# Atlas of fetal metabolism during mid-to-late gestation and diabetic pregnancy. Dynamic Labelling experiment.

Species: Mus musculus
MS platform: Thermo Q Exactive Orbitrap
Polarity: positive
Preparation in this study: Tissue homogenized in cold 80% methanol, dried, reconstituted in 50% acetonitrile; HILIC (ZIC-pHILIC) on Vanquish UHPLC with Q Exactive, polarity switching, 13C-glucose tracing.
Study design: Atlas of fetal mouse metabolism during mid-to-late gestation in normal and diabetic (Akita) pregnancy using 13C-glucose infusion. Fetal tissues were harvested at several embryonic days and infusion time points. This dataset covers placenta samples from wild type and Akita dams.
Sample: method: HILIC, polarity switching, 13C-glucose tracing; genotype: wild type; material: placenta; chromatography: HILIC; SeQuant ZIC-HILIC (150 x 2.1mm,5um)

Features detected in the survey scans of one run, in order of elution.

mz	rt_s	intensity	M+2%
333.0574	595	1.2e4	-
594.5587	595	1.1e4	-
953.2938	595	1.1e4	-
372.5437	595	1.0e4	-
443.5251	595	9.5e3	-
471.2166	595	9.4e3	-
811.2682	595	8.6e3	-
387.1262	595	6.7e3	-
112.1175	595	6.5e3	-
391.1812	595	5.7e3	-
851.2618	599	6.8e4	-
142.9480	599	5.5e4	-
846.3064	599	5.1e4	-
299.0843	599	4.0e4	-
829.2797	599	3.8e4	-
204.1473	599	2.7e4	-
260.0760	599	2.0e4	-
128.9535	599	2.0e4	-
488.1893	599	2.0e4	-
359.1206	599	1.5e4	-
320.1083	599	1.4e4	-
278.0996	599	1.0e4	-
139.0501	599	9.0e3	-
733.0828	599	8.7e3	-
538.1656	599	8.4e3	-
136.0868	599	6.3e3	-
110.1048	599	4.5e3	-
208.9821	602	1.1e5	-
248.0760	602	1.0e5	-
95.0607	602	9.4e4	-
140.9946	602	8.1e4	-
86.0605	602	6.2e4	-
327.0789	602	4.5e4	-
230.9638	602	3.2e4	-
305.0972	602	3.1e4	-
404.0246	602	2.6e4	-
394.0907	602	2.2e4	-
220.9248	602	1.9e4	-
264.9771	602	1.8e4	-
84.0447	602	1.8e4	-
103.0869	602	1.6e4	-
286.9589	602	1.5e4	-
733.2251	602	1.3e4	-
545.1206	602	1.3e4	-
334.0346	602	1.2e4	-
679.3519	602	8.7e3	-
168.0654	602	8.7e3	-
124.0587	602	7.1e3	-
156.0289	602	6.8e3	-
340.0277	602	6.4e3	-
254.9382	602	6.0e3	-
120.0809	602	5.9e3	-
315.0790	606	7.9e4	-
263.0869	606	5.5e4	-
290.0976	606	3.0e4	-
174.0396	606	2.5e4	-
214.0105	606	1.9e4	-
164.9299	606	1.9e4	-
158.0447	606	8.4e3	-
391.9598	606	6.7e3	-
589.1467	606	5.7e3	-
252.0480	606	5.1e3	-
233.9673	606	4.2e3	-
709.7897	609	9.1e4	-
116.0344	609	5.4e4	-
828.0879	609	5.1e4	-
134.0447	609	4.6e4	-
235.9927	609	2.6e4	-
993.7052	609	2.0e4	-
122.0812	609	1.5e4	-
280.9347	609	1.2e4	-
329.0373	609	1.2e4	-
655.1677	609	9.3e3	-
291.1547	609	8.3e3	-
301.1153	609	8.2e3	-
124.9375	609	8.1e3	-
993.1040	609	7.2e3	-
396.9155	609	6.6e3	-
380.8937	609	6.5e3	-
183.1013	609	5.2e3	-
710.0764	613	1.0e5	-
710.3626	613	4.9e4	-
313.0633	613	4.4e4	-
621.1918	613	4.2e4	-
340.0801	613	3.9e4	-
709.6467	613	3.4e4	-
827.7534	613	1.4e4	-
291.0814	613	1.3e4	-
993.9066	613	1.2e4	-
344.1084	613	9.9e3	-
302.9164	613	8.9e3	-
994.1056	613	8.4e3	-
358.9114	613	7.3e3	-
828.9218	613	6.0e3	-
276.9201	613	5.8e3	-
679.0650	613	5.5e3	-
710.2197	616	8.5e4	-
621.4426	616	6.8e4	-
238.0376	616	6.1e4	-
827.9206	616	4.3e4	-
621.5685	616	4.3e4	-
993.5042	616	2.4e4	-
667.0815	616	2.1e4	-
164.1280	616	1.7e4	-
993.3048	616	1.5e4	-
661.2757	616	9.5e3	-
324.0918	616	6.0e3	-
198.0009	616	5.9e3	-
142.9384	619	7.5e4	-
621.3178	619	6.3e4	-
164.9203	619	3.8e4	-
746.0965	619	2.1e4	-
198.9434	619	1.4e4	-
290.0719	619	1.3e4	-
228.1230	619	1.0e4	-
633.2708	619	1.0e4	-
237.1954	619	9.2e3	-
192.0322	619	5.8e3	-
355.0183	623	5.0e4	-
710.5062	623	3.5e4	-
621.0671	623	3.2e4	-
590.0885	623	2.8e4	-
506.9570	623	2.8e4	-
333.0855	623	2.4e4	-
235.1645	623	2.2e4	-
126.0913	623	2.1e4	-
184.0899	623	1.9e4	-
168.9896	623	1.5e4	-
141.1133	623	1.5e4	-
132.1018	623	1.1e4	-
377.0002	623	1.0e4	-
756.0904	623	1.0e4	-
294.2057	623	9.8e3	-
136.0756	623	8.9e3	-
147.0802	623	8.9e3	-
309.0939	623	8.7e3	-
212.1186	623	7.7e3	-
206.0892	623	7.3e3	-
79.0229	623	7.0e3	-
117.0699	623	6.7e3	-
129.1022	623	6.7e3	-
246.1331	623	6.1e3	-
375.2230	626	9.4e4	-
277.1025	626	8.7e4	-
259.0920	626	6.5e4	-
136.0214	626	6.3e4	-
383.2165	626	5.8e4	-
109.1014	626	5.0e4	-
365.2062	626	4.8e4	-
502.0015	626	4.2e4	-
228.1954	626	3.4e4	-
212.1114	626	2.2e4	-
637.1143	626	1.9e4	-
84.0449	626	1.8e4	-
99.0920	626	1.6e4	-
423.1820	626	1.5e4	-
160.0967	626	1.5e4	-
282.2786	626	1.4e4	-
671.0733	626	1.4e4	-
117.0660	626	1.3e4	-
186.2215	626	1.2e4	-
252.1438	626	1.0e4	-
166.0860	626	7.6e3	-
193.1583	626	7.3e3	-
370.2332	626	6.9e3	-
242.1577	626	6.1e3	-
141.0657	626	5.8e3	-
157.1222	626	4.9e3	-
733.1072	629	1.0e5	-
88.0762	629	9.7e4	-
537.0980	629	7.5e4	-
213.0940	629	6.6e4	-
279.0927	629	5.9e4	-
275.5668	629	5.8e4	-
298.5694	629	4.7e4	-
824.2442	629	4.2e4	-
194.1174	629	4.0e4	-
313.1750	629	3.4e4	-
269.5668	629	3.3e4	-
70.5705	629	3.1e4	-
338.3408	629	3.1e4	-
355.0734	629	2.5e4	-
154.0861	629	2.4e4	-
188.1754	629	2.4e4	-
153.2876	629	2.2e4	-
112.1163	629	2.1e4	-
209.0952	629	2.1e4	-
538.1264	629	2.0e4	-
257.1488	629	1.7e4	-
853.0563	629	1.7e4	-
112.1156	629	1.6e4	-
487.2128	629	1.5e4	-
158.0811	629	1.5e4	-
831.0737	629	1.4e4	-
191.1136	629	1.2e4	-
142.1225	629	1.2e4	-
72.0813	629	1.2e4	-
813.1185	629	1.1e4	-
439.2101	629	1.1e4	-
396.1681	629	1.1e4	-
314.1462	629	1.0e4	-
226.1069	629	8.8e3	-
225.1230	629	8.8e3	-
268.1035	629	8.8e3	-
548.0890	629	8.4e3	-
156.1018	629	7.8e3	-
560.1676	629	7.8e3	-
176.0917	629	7.4e3	-
156.1099	629	7.3e3	-
228.2317	629	7.1e3	-
127.0866	629	6.9e3	-
127.0502	629	6.8e3	-
224.1273	629	6.4e3	-
97.0284	629	5.9e3	-
536.1637	629	5.9e3	-
245.0764	633	1.1e5	-
278.5721	633	7.5e4	-
218.1495	633	6.5e4	-
651.1139	633	6.2e4	-
205.1295	633	6.2e4	-
249.0712	633	5.7e4	-
755.0881	633	3.4e4	-
400.2434	633	3.1e4	-
669.0768	633	2.2e4	-
883.2706	633	1.9e4	-
691.1342	633	1.7e4	-
369.0226	633	1.4e4	-
404.2497	633	1.3e4	-
213.1231	633	1.3e4	-
212.1275	633	1.2e4	-
153.1021	633	1.1e4	-
212.0598	633	1.0e4	-
239.1133	633	9.9e3	-
190.0498	633	9.9e3	-
371.0230	633	9.7e3	-
335.1955	633	9.1e3	-
143.0814	633	8.9e3	-
173.0919	633	8.6e3	-
211.1690	633	8.4e3	-
239.1483	633	8.0e3	-
220.1817	633	7.0e3	-
140.0705	633	6.6e3	-
420.3178	633	6.4e3	-
197.1535	633	5.6e3	-
140.1068	633	5.4e3	-
177.1021	636	7.3e4	-
657.1215	636	7.0e4	-
175.1440	636	6.9e4	-
578.1187	636	1.9e4	-
679.1036	636	1.7e4	-
112.1082	636	1.7e4	-
144.1381	636	1.6e4	-
285.0688	636	1.4e4	-
259.0209	636	1.3e4	-
823.3274	636	1.3e4	-
316.0828	636	9.2e3	-
292.1862	636	6.3e3	-
258.1097	639	9.3e4	-
189.1507	639	3.5e4	-
466.0125	639	2.6e4	-
190.1568	639	2.5e4	-
271.0531	639	2.2e4	-
388.1888	639	2.0e4	-
204.0326	639	1.8e4	-
388.1088	639	1.5e4	-
397.1017	639	9.1e3	-
120.9662	639	7.8e3	-
163.0751	639	6.1e3	-
360.0116	643	3.9e4	-
157.1698	643	1.9e4	-
354.0347	643	1.3e4	-
381.9934	643	1.3e4	-
146.1174	643	9.0e3	-
174.1123	643	5.7e3	-
214.6466	646	4.4e4	-
151.6254	646	3.1e4	-
400.1441	646	3.0e4	-
627.1991	646	2.0e4	-
402.2259	646	1.8e4	-
505.9726	646	1.1e4	-
663.1391	646	7.4e3	-
364.2018	646	7.0e3	-
176.9945	646	6.7e3	-
230.9898	649	5.4e4	-
483.9904	649	3.7e4	-
369.2488	649	3.0e4	-
185.1283	649	2.7e4	-
252.9714	649	2.0e4	-
664.1354	649	1.9e4	-
562.1967	649	1.8e4	-
221.1489	649	1.6e4	-
147.0287	649	1.5e4	-
295.0589	649	1.3e4	-
258.9796	653	2.4e4	-
210.0609	653	2.1e4	-
89.1078	653	1.7e4	-
193.0343	653	1.0e4	-
215.0050	653	1.0e4	-
173.1283	653	9.9e3	-
189.1234	653	9.9e3	-
175.0236	653	9.6e3	-
155.0788	653	9.0e3	-
205.1546	653	8.8e3	-
177.0609	653	7.8e3	-
212.1143	653	7.3e3	-
154.9690	653	7.0e3	-
266.1592	653	6.8e3	-
292.9928	653	6.6e3	-
139.1228	653	5.7e3	-
97.0764	653	5.2e3	-
370.2324	653	4.3e3	-
125.0598	653	4.1e3	-
357.2487	656	8.7e4	-
179.1283	656	8.3e4	-
628.0649	656	6.3e4	-
775.2101	656	2.7e4	-
650.0468	656	2.4e4	-
70.0658	656	1.7e4	-
112.1082	656	1.5e4	-
404.1740	656	1.4e4	-
344.1842	656	1.3e4	-
390.0220	656	8.8e3	-
391.9596	656	8.8e3	-
243.0258	656	8.5e3	-
797.1909	656	7.3e3	-
134.0941	656	5.1e3	-
341.0024	659	4.7e4	-
163.1075	659	3.1e4	-
368.0401	659	2.2e4	-
202.6468	659	1.2e4	-
400.9689	659	1.1e4	-
127.0390	659	9.8e3	-
266.9659	659	5.8e3	-
219.1337	659	5.0e3	-
101.0713	659	4.6e3	-
126.1025	659	4.0e3	-
362.9842	662	8.8e4	-
384.9661	662	3.6e4	-
360.0680	662	2.5e4	-
440.9614	662	1.5e4	-
406.9478	662	1.4e4	-
574.0712	662	8.3e3	-
382.9583	662	8.1e3	-
426.9651	662	8.0e3	-
280.9347	662	7.6e3	-
289.1499	662	7.3e3	-
246.1806	662	6.4e3	-
366.9558	662	5.5e3	-
466.9574	662	4.8e3	-
112.1187	662	4.7e3	-
108.0447	662	3.4e3	-
213.6388	666	9.0e3	-
383.2013	666	8.5e3	-
378.9582	666	5.1e3	-
344.0479	669	1.2e4	-
302.9163	669	6.7e3	-
167.0812	669	3.6e3	-
328.0741	672	6.3e4	-
84.0813	672	6.1e4	-
205.0921	672	3.2e4	-
306.0922	672	2.7e4	-
263.0868	672	1.8e4	-
894.1322	672	9.6e3	-
188.1389	672	9.2e3	-
115.1231	672	5.0e3	-
183.1101	676	6.9e4	-
98.0968	676	5.0e4	-
116.1071	676	4.0e4	-
162.1253	676	3.3e4	-
161.1352	676	3.0e4	-
143.1178	676	2.9e4	-
161.1338	676	2.1e4	-
464.0799	676	1.1e4	-
161.1196	676	1.1e4	-
353.0023	676	1.0e4	-
243.1575	676	7.4e3	-
406.1442	676	6.3e3	-
175.1438	676	5.4e3	-
112.1176	676	5.1e3	-
135.0763	676	3.7e3	-
742.1996	679	4.2e4	-
371.6035	679	3.9e4	-
306.0746	679	3.4e4	-
218.1495	679	1.7e4	-
328.0568	679	1.2e4	-
277.1569	679	6.5e3	-
96.0641	679	6.0e3	-
157.1222	679	4.4e3	-
128.0818	679	3.9e3	-
142.9479	683	5.1e4	-
617.1047	683	1.4e4	-
203.1500	683	1.3e4	-
556.0997	683	1.1e4	-
199.1316	683	8.8e3	-
124.0587	683	8.1e3	-
324.8981	683	6.8e3	-
131.0814	683	6.2e3	-
639.0855	683	5.4e3	-
402.8754	683	4.9e3	-
380.8934	683	4.8e3	-
